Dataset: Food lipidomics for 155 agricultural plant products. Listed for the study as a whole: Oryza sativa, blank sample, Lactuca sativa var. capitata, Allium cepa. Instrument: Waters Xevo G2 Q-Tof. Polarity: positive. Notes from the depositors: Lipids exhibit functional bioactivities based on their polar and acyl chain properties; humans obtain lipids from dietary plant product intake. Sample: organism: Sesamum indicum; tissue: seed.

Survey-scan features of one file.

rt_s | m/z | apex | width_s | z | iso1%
308 | 820.620 | 4.4e2 | 3 | - | -
308 | 156.109 | 4.0e2 | 5 | - | -
308 | 802.628 | 3.7e2 | 11 | - | -
309 | 622.551 | 9.2e2 | 4 | - | -
309 | 195.121 | 5.1e2 | 12 | - | -
310 | 171.135 | 7.2e2 | 17 | - | -
310 | 198.160 | 5.0e2 | 3 | - | -
310 | 804.644 | 3.9e2 | 3 | - | -
310 | 293.175 | 3.6e2 | 6 | - | -
310 | 309.229 | 5.0e2 | 16 | - | -
310 | 421.323 | 3.8e2 | 3 | - | -
310 | 279.158 | 9.7e2 | 27 | - | -
310 | 338.345 | 9.0e2 | 2 | - | -
310 | 789.632 | 6.9e2 | 6 | - | -
310 | 226.182 | 6.0e2 | 7 | - | -
310 | 400.356 | 6.0e2 | 4 | - | -
310 | 450.366 | 4.7e2 | 2 | - | -
310 | 589.475 | 7.9e2 | 3 | - | -
310 | 623.538 | 6.5e2 | 2 | - | -
310 | 572.525 | 5.7e2 | 13 | - | -
310 | 131.035 | 5.7e2 | 1 | - | -
310 | 563.497 | 5.5e2 | 5 | - | -
310 | 441.295 | 4.7e2 | 2 | - | -
310 | 586.527 | 3.7e2 | 8 | - | -
311 | 129.104 | 1.2e3 | 19 | - | -
311 | 193.143 | 9.2e2 | 27 | - | -
311 | 549.492 | 7.3e2 | 3 | - | -
311 | 428.384 | 5.2e2 | 10 | - | -
311 | 413.271 | 4.4e2 | 2 | - | -
311 | 371.302 | 6.0e2 | 5 | - | -
311 | 199.172 | 4.8e2 | 3 | - | -
311 | 685.436 | 3.7e2 | 6 | - | -
311 | 207.160 | 6.8e2 | 5 | - | -
312 | 338.335 | 8.6e2 | 5 | - | -
312 | 244.192 | 4.1e2 | 3 | - | -
314 | 610.370 | 1.2e3 | 4 | - | -
314 | 600.542 | 9.5e2 | 15 | - | -
314 | 633.474 | 8.3e2 | 6 | - | -
314 | 709.518 | 6.1e2 | 4 | - | -
315 | 726.640 | 1.1e3 | 7 | - | -
315 | 600.516 | 9.3e2 | 11 | - | -
317 | 1192.046 | 1.6e3 | 8 | - | -
317 | 699.418 | 6.0e2 | 10 | - | -
317 | 699.590 | 4.0e2 | 9 | - | -
318 | 339.292 | 1.6e3 | 12 | - | -
318 | 659.478 | 1.3e3 | 11 | - | -
318 | 698.606 | 4.3e2 | 13 | - | -
318 | 654.570 | 4.2e2 | 11 | - | -
320 | 752.648 | 1.3e3 | 12 | - | -
320 | 636.382 | 1.0e3 | 10 | - | -
320 | 103.111 | 9.0e2 | 11 | - | -
320 | 681.585 | 8.3e2 | 13 | - | -
322 | 636.412 | 1.2e3 | 11 | - | -
322 | 449.335 | 8.3e2 | 7 | - | -
322 | 725.445 | 6.7e2 | 9 | - | -
322 | 724.599 | 6.6e2 | 11 | - | -
322 | 753.630 | 4.5e2 | 11 | - | -
324 | 707.598 | 1.6e3 | 8 | - | -
324 | 643.528 | 9.2e2 | 12 | - | -
324 | 778.424 | 5.4e2 | 11 | - | -
324 | 188.952 | 5.2e2 | 12 | - | -
326 | 636.732 | 1.2e3 | 11 | - | -
326 | 485.425 | 5.4e2 | 18 | - | -
327 | 844.707 | 1.0e3 | 7 | - | -
327 | 193.148 | 6.0e2 | 15 | - | -
327 | 710.608 | 4.5e2 | 8 | - | -
327 | 634.565 | 4.1e2 | 16 | - | -
329 | 157.136 | 6.7e2 | 8 | - | -
329 | 627.533 | 4.6e2 | 4 | - | -
329 | 195.122 | 9.3e2 | 11 | - | -
329 | 450.339 | 7.0e2 | 1 | - | -
329 | 449.349 | 6.8e2 | 4 | - | -
329 | 102.091 | 5.3e2 | 9 | - | -
330 | 338.340 | 7.7e2 | 4 | - | -
330 | 418.231 | 5.0e2 | 7 | - | -
330 | 151.096 | 8.8e2 | 27 | - | -
330 | 433.333 | 8.6e2 | 7 | - | -
330 | 371.312 | 8.1e2 | 4 | - | -
330 | 638.550 | 7.2e2 | 1 | - | -
330 | 393.293 | 5.6e2 | 15 | - | -
330 | 293.174 | 4.5e2 | 4 | - | -
330 | 279.160 | 1.1e3 | 27 | - | -
330 | 816.655 | 1.6e3 | 4 | - | -
330 | 129.103 | 1.3e3 | 27 | - | -
330 | 199.169 | 6.0e2 | 2 | - | -
330 | 309.225 | 5.5e2 | 54 | - | -
330 | 198.159 | 4.8e2 | 22 | - | -
330 | 441.295 | 4.4e2 | 4 | - | -
331 | 144.986 | 1.2e3 | 2 | - | -
331 | 114.093 | 8.9e2 | 7 | - | -
331 | 629.525 | 6.4e2 | 5 | - | -
331 | 139.049 | 3.9e2 | 4 | - | -
331 | 413.271 | 4.9e2 | 2 | - | -
331 | 400.346 | 4.6e2 | 13 | - | -
331 | 273.207 | 3.5e2 | 1 | - | -
331 | 427.361 | 1.1e3 | 9 | - | -
331 | 651.556 | 6.2e2 | 6 | - | -
331 | 530.511 | 5.5e2 | 4 | - | -
331 | 111.092 | 5.2e2 | 4 | - | -
331 | 101.060 | 4.8e2 | 3 | - | -
331 | 142.940 | 4.6e2 | 4 | - | -
331 | 393.290 | 3.6e2 | 2 | - | -
332 | 130.161 | 4.4e2 | 6 | - | -
332 | 226.182 | 4.0e2 | 14 | - | -
333 | 399.345 | 1.5e3 | 19 | - | -
333 | 371.304 | 1.2e3 | 2 | - | -
333 | 575.523 | 4.1e2 | 3 | - | -
334 | 228.195 | 1.4e3 | 49 | - | -
334 | 591.500 | 1.3e3 | 9 | - | -
334 | 686.201 | 8.0e2 | 5 | - | -
334 | 699.604 | 4.3e2 | 3 | - | -
334 | 619.517 | 1.1e3 | 10 | - | -
334 | 698.672 | 1.0e3 | 6 | 1 | 46
334 | 656.607 | 6.5e2 | 6 | - | -
334 | 119.091 | 3.9e2 | 4 | - | -
334 | 569.513 | 3.8e2 | 3 | - | -
335 | 1196.066 | 1.0e3 | 8 | - | -
335 | 742.652 | 4.5e2 | 4 | - | -
335 | 313.275 | 1.6e3 | 7 | - | -
335 | 619.529 | 8.2e2 | 6 | - | -
335 | 449.331 | 6.9e2 | 4 | - | -
335 | 842.647 | 6.8e2 | 4 | 1 | 45
335 | 843.678 | 5.7e2 | 6 | - | -
335 | 669.581 | 4.7e2 | 5 | - | -
336 | 1198.056 | 4.7e2 | 4 | - | -
336 | 444.414 | 4.1e2 | 9 | - | -
336 | 315.248 | 3.7e2 | 7 | - | -
336 | 600.539 | 3.7e2 | 8 | - | -
337 | 634.484 | 9.7e2 | 9 | - | -
337 | 252.189 | 6.1e2 | 2 | - | -
337 | 267.149 | 5.2e2 | 13 | - | -
338 | 228.197 | 1.3e3 | 10 | - | -
338 | 826.674 | 1.1e3 | 4 | - | -
338 | 842.679 | 8.8e2 | 8 | - | -
338 | 828.688 | 8.4e2 | 4 | - | -
338 | 1196.046 | 8.0e2 | 9 | - | -
338 | 728.643 | 7.7e2 | 12 | - | -
338 | 686.593 | 5.0e2 | 5 | - | -
338 | 756.425 | 3.8e2 | 6 | - | -
338 | 127.112 | 3.5e2 | 19 | - | -
339 | 654.573 | 1.5e3 | 7 | - | -
339 | 682.591 | 8.7e2 | 13 | 1 | 46
339 | 444.407 | 7.1e2 | 8 | - | -
339 | 668.594 | 6.7e2 | 14 | - | -
339 | 400.341 | 5.4e2 | 13 | - | -
339 | 1019.785 | 4.4e2 | 5 | - | -
339 | 267.140 | 4.3e2 | 17 | - | -
340 | 597.521 | 3.9e2 | 7 | - | -
341 | 144.982 | 1.2e3 | 9 | - | -
341 | 207.162 | 6.3e2 | 11 | - | -
342 | 710.604 | 8.8e2 | 10 | - | -
342 | 229.201 | 4.8e2 | 12 | - | -
344 | 427.377 | 1.6e3 | 13 | - | -
344 | 709.609 | 1.0e3 | 13 | - | -
344 | 639.476 | 9.9e2 | 9 | - | -
344 | 764.633 | 4.6e2 | 10 | - | -
345 | 681.617 | 1.4e3 | 13 | - | -
345 | 729.438 | 1.2e3 | 8 | - | -
345 | 708.610 | 1.1e3 | 9 | - | -
345 | 712.594 | 9.2e2 | 15 | - | -
345 | 782.445 | 6.2e2 | 11 | - | -
345 | 780.453 | 6.1e2 | 10 | - | -
345 | 709.625 | 5.1e2 | 15 | - | -
347 | 694.597 | 1.1e3 | 12 | 1 | 39
347 | 727.445 | 9.6e2 | 9 | - | -
347 | 187.127 | 4.9e2 | 20 | - | -
347 | 275.163 | 4.8e2 | 6 | - | -
348 | 399.355 | 9.2e2 | 16 | 1 | 41
348 | 701.484 | 5.9e2 | 12 | - | -
348 | 167.039 | 5.3e2 | 10 | - | -
350 | 651.650 | 1.4e3 | 5 | - | -
350 | 931.789 | 4.3e2 | 3 | - | -
350 | 156.117 | 3.8e2 | 8 | - | -
351 | 854.697 | 1.1e3 | 6 | 1 | 73
351 | 712.661 | 1.1e3 | 2 | - | -
351 | 629.543 | 9.3e2 | 4 | - | -
351 | 166.958 | 5.5e2 | 3 | - | -
351 | 251.184 | 1.3e3 | 6 | - | -
351 | 685.507 | 7.2e2 | 6 | - | -
351 | 631.534 | 6.6e2 | 3 | - | -
351 | 309.232 | 4.0e2 | 6 | - | -
352 | 670.549 | 1.1e3 | 6 | - | -
352 | 123.931 | 4.1e2 | 4 | - | -
353 | 628.574 | 7.4e2 | 5 | - | -
353 | 144.981 | 7.2e2 | 3 | - | -
353 | 226.184 | 5.1e2 | 8 | - | -
353 | 626.580 | 8.9e2 | 3 | - | -
353 | 828.668 | 7.2e2 | 8 | - | -
353 | 856.694 | 7.0e2 | 3 | - | -
353 | 428.383 | 6.5e2 | 13 | - | -
353 | 211.171 | 4.5e2 | 2 | - | -
354 | 933.720 | 8.4e2 | 3 | - | -
354 | 209.995 | 5.0e2 | 2 | - | -
354 | 199.172 | 4.5e2 | 8 | - | -
354 | 144.988 | 8.3e2 | 3 | - | -
354 | 629.555 | 7.9e2 | 8 | - | -
354 | 195.125 | 7.5e2 | 19 | - | -
354 | 705.613 | 6.1e2 | 2 | - | -
354 | 171.102 | 5.4e2 | 2 | - | -
354 | 413.270 | 4.6e2 | 8 | - | -
354 | 114.092 | 6.8e2 | 25 | - | -
354 | 163.133 | 5.8e2 | 3 | - | -
354 | 158.158 | 3.6e2 | 2 | - | -
355 | 626.573 | 1.3e3 | 3 | - | -
355 | 683.637 | 1.0e3 | 4 | - | -
355 | 267.151 | 7.4e2 | 2 | - | -
355 | 171.142 | 6.1e2 | 3 | - | -
355 | 421.319 | 5.4e2 | 6 | - | -
355 | 704.598 | 4.4e2 | 1 | - | -
355 | 171.130 | 4.0e2 | 4 | - | -
355 | 117.091 | 4.4e2 | 3 | - | -
355 | 267.147 | 4.1e2 | 1 | - | -
355 | 130.053 | 4.1e2 | 2 | - | -
355 | 151.097 | 1.0e3 | 5 | - | -
355 | 653.570 | 4.2e2 | 2 | - | -
355 | 167.033 | 7.8e2 | 2 | - | -
355 | 156.113 | 5.4e2 | 3 | - | -
356 | 444.407 | 1.3e3 | 2 | - | -
356 | 969.771 | 5.8e2 | 2 | - | -
356 | 726.645 | 3.8e2 | 2 | - | -
356 | 405.262 | 3.7e2 | 3 | - | -
356 | 195.118 | 6.7e2 | 3 | - | -
356 | 894.717 | 5.8e2 | 3 | - | -
356 | 139.048 | 5.0e2 | 3 | - | -
356 | 190.960 | 1.6e3 | 9 | - | -
356 | 251.188 | 1.6e3 | 23 | - | -
356 | 172.161 | 6.0e2 | 2 | - | -
356 | 1021.790 | 5.6e2 | 1 | - | -
356 | 309.230 | 5.6e2 | 5 | - | -
356 | 433.321 | 3.8e2 | 3 | - | -
357 | 144.984 | 8.3e2 | 3 | - | -
357 | 293.176 | 6.5e2 | 3 | - | -
357 | 895.699 | 4.8e2 | 3 | - | -
357 | 393.282 | 4.4e2 | 1 | - | -
357 | 873.728 | 7.3e2 | 2 | 1 | 62
357 | 444.401 | 5.3e2 | 2 | - | -
357 | 171.135 | 4.7e2 | 2 | - | -
357 | 400.350 | 6.2e2 | 3 | - | -
357 | 618.553 | 5.0e2 | 4 | - | -
357 | 371.315 | 1.0e3 | 21 | - | -
357 | 450.330 | 8.1e2 | 3 | - | -
357 | 433.334 | 6.6e2 | 13 | - | -
357 | 652.584 | 5.5e2 | 1 | - | -
357 | 198.159 | 3.6e2 | 2 | - | -
357 | 416.376 | 3.5e2 | 3 | - | -
358 | 872.717 | 1.4e3 | 4 | 1 | 42
358 | 193.146 | 9.5e2 | 7 | - | -
358 | 441.295 | 6.1e2 | 3 | - | -
358 | 428.380 | 5.3e2 | 2 | - | -
358 | 1021.783 | 4.4e2 | 2 | - | -
358 | 930.757 | 6.5e2 | 3 | - | -
358 | 142.938 | 5.6e2 | 1 | - | -
358 | 421.324 | 5.2e2 | 2 | - | -
358 | 163.136 | 4.8e2 | 4 | - | -
358 | 638.584 | 4.6e2 | 2 | - | -
358 | 690.601 | 5.8e2 | 3 | 1 | 66
358 | 229.197 | 3.5e2 | 5 | - | -
358 | 139.044 | 4.7e2 | 2 | - | -
359 | 872.735 | 1.3e3 | 2 | - | -
359 | 117.095 | 5.2e2 | 2 | - | -
359 | 279.158 | 9.6e2 | 5 | - | -
359 | 726.655 | 8.7e2 | 3 | - | -
359 | 293.192 | 4.2e2 | 3 | - | -
359 | 405.255 | 4.0e2 | 2 | - | -
359 | 338.341 | 1.2e3 | 1 | - | -
359 | 102.092 | 7.8e2 | 1 | - | -
359 | 616.569 | 5.6e2 | 3 | - | -
359 | 167.038 | 5.6e2 | 3 | - | -
359 | 171.130 | 3.8e2 | 3 | - | -
359 | 847.631 | 3.6e2 | 5 | - | -
359 | 267.142 | 5.8e2 | 1 | - | -
359 | 441.303 | 5.2e2 | 3 | - | -
360 | 371.318 | 8.3e2 | 10 | - | -
360 | 653.596 | 6.5e2 | 4 | - | -
360 | 146.985 | 4.6e2 | 2 | - | -
360 | 141.125 | 4.1e2 | 3 | - | -
360 | 279.101 | 3.9e2 | 2 | - | -
360 | 199.168 | 6.5e2 | 2 | - | -
360 | 146.980 | 5.6e2 | 4 | - | -
360 | 662.625 | 5.5e2 | 2 | - | -
360 | 237.162 | 4.7e2 | 2 | - | -
360 | 450.342 | 4.5e2 | 2 | - | -
360 | 433.332 | 4.5e2 | 2 | - | -
360 | 187.132 | 3.8e2 | 3 | - | -
360 | 167.033 | 6.8e2 | 2 | - | -
361 | 842.680 | 1.4e3 | 4 | - | -
361 | 193.144 | 8.5e2 | 3 | - | -
361 | 848.630 | 5.6e2 | 1 | - | -
361 | 842.695 | 1.6e3 | 2 | 1 | 47
361 | 293.178 | 3.6e2 | 4 | - | -
361 | 902.748 | 7.1e2 | 1 | - | -
361 | 740.630 | 4.2e2 | 4 | - | -
362 | 416.366 | 8.6e2 | 2 | - | -
362 | 831.673 | 4.6e2 | 2 | - | -
362 | 726.670 | 4.1e2 | 3 | - | -
362 | 477.365 | 9.9e2 | 3 | - | -
362 | 444.396 | 8.0e2 | 3 | - | -
362 | 428.385 | 6.9e2 | 4 | - | -
362 | 207.159 | 5.7e2 | 4 | - | -
362 | 413.260 | 4.4e2 | 1 | - | -
362 | 597.550 | 4.9e2 | 6 | - | -
362 | 117.093 | 3.8e2 | 6 | - | -
362 | 854.687 | 1.4e3 | 4 | - | -
362 | 654.566 | 1.2e3 | 3 | 1 | 54
362 | 690.594 | 9.2e2 | 4 | - | -
362 | 449.339 | 6.2e2 | 12 | - | -
362 | 267.148 | 4.7e2 | 4 | - | -
363 | 655.624 | 8.1e2 | 9 | - | -
363 | 139.047 | 6.1e2 | 2 | - | -
363 | 413.278 | 5.4e2 | 4 | - | -
363 | 146.983 | 5.2e2 | 6 | - | -
363 | 629.555 | 4.4e2 | 4 | - | -
363 | 832.681 | 3.8e2 | 3 | - | -
363 | 444.406 | 1.1e3 | 9 | - | -
363 | 859.649 | 5.0e2 | 2 | - | -
363 | 401.219 | 4.0e2 | 4 | - | -
364 | 619.528 | 1.5e3 | 6 | 1 | 43
364 | 685.646 | 1.5e3 | 4 | 1 | 19
364 | 428.376 | 4.6e2 | 3 | - | -
364 | 628.588 | 4.1e2 | 4 | - | -
364 | 904.761 | 1.2e3 | 3 | - | -
364 | 449.332 | 1.0e3 | 9 | - | -
364 | 682.628 | 1.0e3 | 3 | - | -
364 | 706.633 | 6.4e2 | 5 | - | -
364 | 683.602 | 6.1e2 | 3 | - | -
365 | 654.637 | 1.2e3 | 4 | - | -
365 | 103.114 | 1.1e3 | 20 | - | -
365 | 643.605 | 7.2e2 | 5 | - | -
365 | 339.288 | 7.1e2 | 5 | - | -
365 | 119.090 | 5.3e2 | 5 | - | -
365 | 690.647 | 4.8e2 | 4 | - | -
365 | 696.602 | 4.7e2 | 5 | - | -
365 | 603.554 | 3.5e2 | 8 | - | -
366 | 831.684 | 9.1e2 | 4 | - | -
366 | 640.476 | 4.3e2 | 4 | - | -
366 | 870.695 | 9.7e2 | 4 | 1 | 31
366 | 341.307 | 7.2e2 | 4 | - | -
366 | 309.227 | 5.7e2 | 5 | - | -
366 | 766.663 | 5.3e2 | 4 | - | -
366 | 835.652 | 3.9e2 | 5 | - | -
367 | 662.512 | 8.3e2 | 6 | - | -
367 | 696.641 | 8.1e2 | 3 | - | -
367 | 151.101 | 6.3e2 | 4 | - | -
367 | 199.175 | 4.9e2 | 5 | - | -
368 | 728.650 | 7.4e2 | 7 | - | -
368 | 193.144 | 7.2e2 | 7 | - | -
368 | 928.779 | 7.1e2 | 5 | - | -
368 | 207.161 | 5.4e2 | 11 | - | -
368 | 156.117 | 3.6e2 | 8 | - | -
368 | 728.680 | 9.6e2 | 7 | 1 | 73
368 | 393.291 | 8.8e2 | 6 | - | -
368 | 756.669 | 7.2e2 | 9 | 1 | 72
368 | 444.398 | 6.6e2 | 6 | - | -
368 | 146.981 | 5.1e2 | 7 | - | -
368 | 111.094 | 4.2e2 | 6 | - | -
368 | 477.372 | 3.6e2 | 6 | - | -
369 | 667.597 | 1.5e3 | 6 | - | -
369 | 711.634 | 1.2e3 | 3 | - | -
369 | 418.246 | 7.5e2 | 7 | - | -
369 | 125.934 | 5.9e2 | 6 | - | -
369 | 198.161 | 4.0e2 | 9 | - | -
369 | 338.346 | 3.7e2 | 5 | - | -
370 | 624.562 | 1.4e3 | 7 | - | -
370 | 668.632 | 7.8e2 | 8 | - | -
370 | 697.649 | 6.1e2 | 5 | - | -
370 | 127.110 | 3.6e2 | 6 | - | -
371 | 861.663 | 1.4e3 | 8 | 1 | 70
371 | 279.155 | 9.6e2 | 7 | - | -
371 | 792.654 | 7.1e2 | 5 | - | -
371 | 384.347 | 4.0e2 | 9 | - | -
372 | 792.680 | 1.0e3 | 5 | - | -
372 | 182.194 | 4.9e2 | 2 | - | -
372 | 244.197 | 4.5e2 | 5 | - | -
372 | 230.250 | 4.4e2 | 6 | - | -
373 | 833.701 | 4.1e2 | 3 | - | -
373 | 936.736 | 3.9e2 | 6 | - | -
373 | 199.182 | 3.6e2 | 8 | - | -
373 | 818.685 | 1.1e3 | 4 | 1 | 67
373 | 935.715 | 6.6e2 | 5 | - | -
373 | 167.036 | 5.9e2 | 9 | - | -
373 | 632.572 | 3.6e2 | 3 | - | -
374 | 517.290 | 1.3e3 | 5 | - | -
374 | 309.229 | 6.6e2 | 6 | - | -
374 | 428.381 | 3.7e2 | 4 | - | -
374 | 700.249 | 6.5e2 | 3 | - | -
374 | 631.571 | 5.1e2 | 4 | - | -
374 | 972.803 | 4.4e2 | 4 | - | -
374 | 413.271 | 3.8e2 | 5 | - | -
374 | 114.096 | 3.8e2 | 2 | - | -
375 | 699.259 | 6.1e2 | 3 | - | -
375 | 786.603 | 4.9e2 | 2 | - | -
375 | 687.533 | 1.2e3 | 8 | - | -
375 | 187.123 | 5.0e2 | 4 | - | -
376 | 519.296 | 1.2e3 | 4 | 1 | 38
376 | 698.244 | 6.3e2 | 3 | - | -
376 | 655.578 | 6.0e2 | 3 | - | -
376 | 102.092 | 5.6e2 | 3 | - | -
376 | 504.322 | 4.4e2 | 4 | - | -
376 | 427.380 | 1.6e3 | 6 | - | -
376 | 279.157 | 1.5e3 | 3 | - | -
